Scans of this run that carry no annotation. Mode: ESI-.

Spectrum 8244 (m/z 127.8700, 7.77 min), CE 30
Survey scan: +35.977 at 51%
```
1) [41.9984, 0.137]
2) [44.9675, 0.013]
3) [85.0041, 0.038]
4) [118.0661, 0.014]
5) [127.8700, 1.000]
```

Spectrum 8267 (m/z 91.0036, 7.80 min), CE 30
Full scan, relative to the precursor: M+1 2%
```
1) [44.9981, 1.000]
```

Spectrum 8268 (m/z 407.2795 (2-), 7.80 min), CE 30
```
1) [105.9857, 0.006]
2) [137.8026, 0.006]
3) [173.8706, 0.025]
4) [198.4396, 0.006]
5) [217.8597, 0.006]
6) [261.8502, 0.012]
7) [407.2792, 1.000]
8) [679.3391, 0.006]
```

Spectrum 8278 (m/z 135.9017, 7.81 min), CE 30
```
1) [91.9121, 1.000]
2) [92.9199, 0.123]
3) [122.8942, 0.032]
4) [135.9022, 0.126]
```

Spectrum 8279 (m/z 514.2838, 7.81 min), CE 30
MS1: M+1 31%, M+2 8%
```
1) [163.9283, 0.010]
2) [198.9337, 0.012]
3) [280.7714, 0.015]
4) [472.5014, 0.011]
5) [514.2833, 1.000]
```

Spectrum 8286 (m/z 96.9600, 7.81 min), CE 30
```
1) [78.9589, 0.015]
2) [96.9599, 1.000]
```

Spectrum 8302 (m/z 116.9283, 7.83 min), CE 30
```
1) [73.0294, 0.026]
2) [99.9257, 0.018]
3) [116.9283, 1.000]
```

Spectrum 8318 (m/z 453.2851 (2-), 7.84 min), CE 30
```
1) [217.8605, 0.073]
2) [263.8667, 0.055]
3) [407.2791, 1.000]
4) [408.2837, 0.033]
```

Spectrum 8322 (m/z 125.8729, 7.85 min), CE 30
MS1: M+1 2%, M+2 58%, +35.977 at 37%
```
1) [41.9985, 0.011]
2) [42.0039, 0.009]
3) [63.9585, 0.008]
4) [115.0511, 0.011]
5) [125.8730, 1.000]
```

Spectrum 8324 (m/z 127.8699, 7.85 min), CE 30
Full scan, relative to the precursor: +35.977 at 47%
```
1) [41.9985, 0.119]
2) [48.0662, 0.015]
3) [85.0044, 0.030]
4) [85.0294, 0.020]
5) [127.8701, 1.000]
```

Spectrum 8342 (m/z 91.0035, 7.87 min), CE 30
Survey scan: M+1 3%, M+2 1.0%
```
1) [44.9981, 1.000]
```

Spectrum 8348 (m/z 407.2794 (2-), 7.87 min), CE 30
```
1) [137.2344, 0.006]
2) [173.8716, 0.013]
3) [291.8075, 0.006]
4) [295.1938, 0.006]
5) [407.2792, 1.000]
6) [425.2888, 0.006]
7) [458.9834, 0.006]
8) [522.0467, 0.006]
```

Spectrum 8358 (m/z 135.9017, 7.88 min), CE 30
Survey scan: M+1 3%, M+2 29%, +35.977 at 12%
```
1) [91.9121, 1.000]
2) [92.9202, 0.088]
3) [135.9026, 0.119]
```

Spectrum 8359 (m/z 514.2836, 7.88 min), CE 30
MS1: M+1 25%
```
1) [75.0854, 0.010]
2) [333.3640, 0.009]
3) [437.9882, 0.010]
4) [514.2833, 1.000]
```

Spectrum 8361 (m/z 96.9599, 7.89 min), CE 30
```
1) [78.9590, 0.013]
2) [96.9599, 1.000]
```

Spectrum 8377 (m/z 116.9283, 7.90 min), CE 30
```
1) [73.0294, 0.034]
2) [99.9256, 0.019]
3) [116.9283, 1.000]
```

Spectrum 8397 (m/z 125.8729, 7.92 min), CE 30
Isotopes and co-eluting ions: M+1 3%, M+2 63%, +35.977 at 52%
```
1) [41.0144, 0.013]
2) [41.9987, 0.011]
3) [111.0391, 0.009]
4) [125.8730, 1.000]
```

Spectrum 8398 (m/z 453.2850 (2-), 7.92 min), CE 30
```
1) [217.8607, 0.042]
2) [263.8658, 0.036]
3) [407.2793, 1.000]
```

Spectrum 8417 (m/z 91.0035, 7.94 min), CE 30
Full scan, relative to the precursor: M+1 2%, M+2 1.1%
```
1) [44.9981, 1.000]
```

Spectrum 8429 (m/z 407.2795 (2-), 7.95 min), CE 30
```
1) [150.0465, 0.006]
2) [173.8708, 0.006]
3) [222.2639, 0.007]
4) [399.6066, 0.006]
5) [407.2791, 1.000]
6) [505.9331, 0.007]
7) [712.9368, 0.006]
```

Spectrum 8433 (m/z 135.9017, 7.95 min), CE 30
```
1) [91.9120, 1.000]
2) [92.9044, 0.042]
3) [92.9200, 0.102]
4) [106.8987, 0.033]
5) [135.9027, 0.120]
```

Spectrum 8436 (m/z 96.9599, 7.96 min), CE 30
```
1) [78.9589, 0.017]
2) [96.9599, 1.000]
```

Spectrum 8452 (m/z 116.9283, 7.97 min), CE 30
```
1) [73.0294, 0.038]
2) [99.9255, 0.013]
3) [116.9282, 1.000]
```

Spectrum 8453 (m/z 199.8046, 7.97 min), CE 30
```
1) [93.9089, 0.127]
2) [98.9568, 0.090]
3) [109.9038, 0.207]
4) [114.9515, 0.063]
5) [126.9512, 0.071]
6) [137.8986, 0.253]
7) [142.9462, 0.177]
8) [143.9462, 0.032]
9) [153.8936, 0.025]
10) [154.9456, 0.081]
11) [162.8388, 0.491]
12) [164.8358, 0.452]
13) [170.9415, 0.085]
14) [199.8046, 1.000]
```

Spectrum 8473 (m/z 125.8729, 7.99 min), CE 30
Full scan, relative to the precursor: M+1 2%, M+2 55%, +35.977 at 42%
```
1) [41.9984, 0.030]
2) [72.9702, 0.010]
3) [124.0224, 0.009]
4) [125.8730, 1.000]
```

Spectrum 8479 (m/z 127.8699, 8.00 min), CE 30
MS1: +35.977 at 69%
```
1) [41.9985, 0.110]
2) [85.0041, 0.052]
3) [85.0295, 0.019]
4) [127.8701, 1.000]
```

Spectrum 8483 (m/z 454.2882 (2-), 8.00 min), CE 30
```
1) [145.9313, 0.030]
2) [217.8602, 0.159]
3) [263.8664, 0.166]
4) [297.7722, 0.070]
5) [327.5190, 0.033]
6) [381.1040, 0.049]
7) [382.7439, 0.037]
8) [407.2787, 0.342]
9) [408.2832, 1.000]
10) [762.9786, 0.034]
```

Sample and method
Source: Mus musculus
Instrument: Thermo Orbitrap Exploris 120
This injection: strain: C57BL/6J; treatment: saline control (gavage); dose: 0 mg/kg; extract: 80% methanol-water; time: 8 weeks; material: ileal contents
Dataset: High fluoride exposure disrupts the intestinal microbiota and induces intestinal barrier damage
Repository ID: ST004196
